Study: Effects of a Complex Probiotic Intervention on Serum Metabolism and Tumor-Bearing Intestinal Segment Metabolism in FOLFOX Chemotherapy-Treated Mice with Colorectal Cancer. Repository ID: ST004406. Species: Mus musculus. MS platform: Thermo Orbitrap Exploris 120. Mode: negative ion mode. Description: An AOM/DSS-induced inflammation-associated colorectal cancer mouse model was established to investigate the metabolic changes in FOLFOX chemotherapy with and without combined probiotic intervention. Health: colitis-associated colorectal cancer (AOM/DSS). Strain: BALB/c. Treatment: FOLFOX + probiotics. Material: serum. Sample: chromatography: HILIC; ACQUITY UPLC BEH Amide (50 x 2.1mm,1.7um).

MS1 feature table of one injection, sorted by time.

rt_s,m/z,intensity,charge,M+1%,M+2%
110,614.394,7.3e5,1,45,39
110,1073.621,7.1e5,-,-,-
110,325.078,6.4e5,-,-,-
110,860.562,5.7e5,-,-,-
110,1104.670,3.9e5,-,-,-
110,662.360,3.7e5,-,-,-
110,652.454,3.7e5,-,-,-
110,582.340,3.4e5,-,-,-
110,327.076,3.3e5,-,-,-
110,1045.618,3.1e5,-,-,-
110,600.328,3.0e5,-,-,-
110,740.362,2.5e5,-,-,-
110,570.366,2.1e5,-,-,-
110,576.284,1.7e5,-,-,-
110,217.002,2.1e6,-,-,-
110,638.437,1.7e6,1,33,-
110,1055.660,1.1e6,-,-,-
110,216.123,9.7e5,-,-,-
110,491.226,9.2e5,-,-,-
110,409.234,7.1e5,-,-,-
110,1099.695,6.6e5,-,-,-
110,253.216,6.0e5,-,-,-
110,612.259,5.9e5,-,-,-
110,273.169,5.9e5,-,-,-
110,201.024,5.4e5,-,-,-
110,588.258,5.0e5,-,-,-
110,604.233,3.1e5,-,-,-
110,614.252,3.0e5,-,-,-
110,608.354,3.0e5,-,-,-
110,590.254,2.8e5,-,-,-
110,845.609,2.5e5,-,-,-
110,352.098,2.4e5,-,-,-
110,887.681,2.3e5,-,-,-
110,705.516,2.3e5,-,-,-
110,541.326,2.2e5,-,-,-
110,869.671,1.8e5,-,-,-
111,1025.629,2.2e6,1,54,46
111,598.370,1.8e6,1,31,-
111,636.346,1.1e6,1,39,-
111,1019.606,9.3e5,1,63,33
111,262.058,7.9e5,-,-,-
111,660.346,7.7e5,1,44,-
111,636.420,6.9e5,1,34,-
111,816.572,6.0e5,-,-,-
111,676.321,5.3e5,-,-,-
111,612.301,5.2e5,-,-,-
111,871.687,4.9e5,-,-,-
111,1043.604,4.6e5,1,65,-
111,636.302,4.5e5,-,-,-
111,286.103,4.3e5,-,-,-
111,576.329,4.0e5,-,-,-
111,983.643,3.8e5,-,-,-
111,613.386,3.2e5,-,-,-
111,217.061,3.1e5,-,-,-
111,132.867,3.1e5,-,-,-
111,652.277,3.0e5,-,-,-
111,199.071,2.6e5,-,-,-
111,781.388,2.6e5,-,-,-
111,564.328,2.2e5,-,-,-
111,325.182,2.0e5,-,-,-
111,326.091,1.9e5,-,-,-
112,1145.676,1.5e6,1,61,-
112,1049.679,1.3e6,-,-,-
112,226.082,1.1e6,-,-,-
112,161.081,8.8e5,-,-,-
112,1124.636,7.9e5,-,-,-
112,1123.632,5.8e5,-,-,-
112,652.320,5.7e5,-,-,-
112,724.321,4.5e5,-,-,-
112,995.605,4.4e5,1,59,-
112,138.055,3.9e5,-,-,-
112,684.301,3.9e5,-,-,-
112,172.957,3.7e5,-,-,-
112,781.434,3.2e5,-,-,-
112,88.004,2.7e5,-,-,-
112,528.284,2.7e5,-,-,-
112,241.216,1.9e5,-,-,-
112,311.167,1.6e5,-,-,-
112,231.076,1.4e6,-,-,-
112,572.347,1.1e6,-,-,-
112,670.369,1.0e6,1,51,-
112,708.346,9.8e5,1,31,-
112,1193.672,8.5e5,1,56,-
112,97.040,6.4e5,-,-,-
112,574.344,5.4e5,-,-,-
112,481.233,4.2e5,-,-,-
112,1067.604,4.0e5,-,-,-
112,450.297,3.8e5,-,-,-
112,123.901,3.6e5,-,-,-
112,537.328,3.6e5,-,-,-
112,652.487,2.2e5,-,-,-
112,253.143,2.2e5,-,-,-
112,553.332,2.1e5,-,-,-
112,235.972,2.0e5,-,-,-
112,145.050,1.8e5,-,-,-
113,1125.651,1.8e6,1,57,59
113,605.320,1.4e6,-,-,-
113,156.066,1.3e6,-,-,-
113,630.373,7.9e5,1,44,-
113,155.001,7.1e5,-,-,-
113,1056.662,4.8e5,-,-,-
113,609.327,3.8e5,-,-,-
113,624.459,3.6e5,-,-,-
113,684.346,3.5e5,-,-,-
113,146.027,3.0e5,-,-,-
113,650.473,2.0e5,-,-,-
114,214.107,1.6e6,-,-,-
114,895.566,1.1e6,-,-,-
114,80.965,9.7e5,-,-,-
114,528.306,9.2e5,1,33,-
114,1169.678,7.2e5,1,57,-
114,610.370,5.6e5,-,-,-
114,959.642,5.3e5,1,76,-
114,1023.636,4.5e5,-,-,-
114,612.329,4.0e5,-,-,-
114,460.281,3.9e5,-,-,-
114,664.378,1.4e6,1,36,-
114,871.566,1.4e6,-,-,-
114,565.360,1.4e6,-,-,-
114,293.174,1.1e6,-,-,-
114,612.386,1.1e6,-,-,-
114,437.265,9.4e5,-,-,-
114,680.351,9.1e5,-,-,-
114,99.045,8.4e5,-,-,-
114,237.089,7.4e5,-,-,-
114,1109.712,6.7e5,-,-,-
114,624.328,4.6e5,-,-,-
114,197.092,4.0e5,-,-,-
114,190.035,3.0e5,-,-,-
114,121.029,2.1e5,-,-,-
115,899.560,2.1e6,-,-,-
115,606.375,1.9e6,1,28,-
115,583.332,1.8e6,-,-,-
115,1147.688,1.4e6,1,51,-
115,594.374,8.4e5,-,-,-
115,84.045,6.8e5,-,-,-
115,145.595,5.4e5,-,-,-
115,122.972,4.0e5,-,-,-
115,269.247,2.8e5,-,-,-
116,1079.667,1.9e6,1,65,-
116,98.170,1.4e6,-,-,-
116,101.061,1.1e6,-,-,-
116,221.389,1.1e6,-,-,-
116,98.729,9.6e5,-,-,-
116,1091.721,8.3e5,1,76,-
116,843.537,7.2e5,-,-,-
116,98.282,6.4e5,-,-,-
116,1124.690,4.8e5,-,-,-
116,149.045,2.2e5,-,-,-
116,506.323,2.1e6,1,29,-
116,329.141,1.2e6,-,-,-
116,600.327,6.1e5,1,54,-
116,301.200,4.1e5,-,-,-
116,571.334,3.4e5,-,-,-
116,95.025,3.2e5,-,-,-
116,113.024,2.3e5,-,-,-
117,806.493,1.3e6,-,-,-
117,1047.639,8.4e5,-,-,-
117,808.507,5.3e5,-,-,-
117,433.235,3.5e5,-,-,-
117,102.038,3.0e5,-,-,-
117,304.235,2.8e5,-,-,-
118,98.024,2.1e6,-,-,-
118,249.087,1.9e6,-,-,-
118,205.028,1.9e6,-,-,-
118,95.391,1.8e6,-,-,-
118,1063.687,1.4e6,1,62,-
118,855.497,1.3e6,1,59,-
118,566.345,8.2e5,-,-,-
118,1087.687,7.4e5,-,-,-
118,810.523,6.2e5,-,-,-
118,660.347,6.0e5,-,-,-
118,564.329,5.8e5,-,-,-
118,1009.612,5.8e5,-,-,-
118,527.294,5.7e5,-,-,-
118,1045.617,5.1e5,-,-,-
118,219.174,3.9e5,-,-,-
118,210.016,3.2e5,-,-,-
118,112.040,2.5e5,-,-,-
118,144.587,2.5e5,-,-,-
118,283.253,2.3e5,-,-,-
118,1043.604,1.8e6,-,-,-
118,576.329,1.3e6,1,37,-
118,119.298,7.3e5,-,-,-
118,494.322,6.1e5,-,-,-
118,119.409,4.1e5,-,-,-
118,236.104,3.3e5,-,-,-
118,297.242,2.9e5,-,-,-
118,221.153,2.1e5,-,-,-
118,235.972,1.7e5,-,-,-
119,537.328,1.9e6,1,25,-
119,116.631,1.6e6,-,-,-
119,254.033,1.2e6,-,-,-
119,95.504,1.2e6,-,-,-
119,116.742,8.1e5,-,-,-
119,138.587,8.1e5,-,-,-
119,248.091,7.4e5,-,-,-
119,989.651,5.3e5,-,-,-
119,133.050,4.8e5,-,-,-
119,327.231,4.7e5,-,-,-
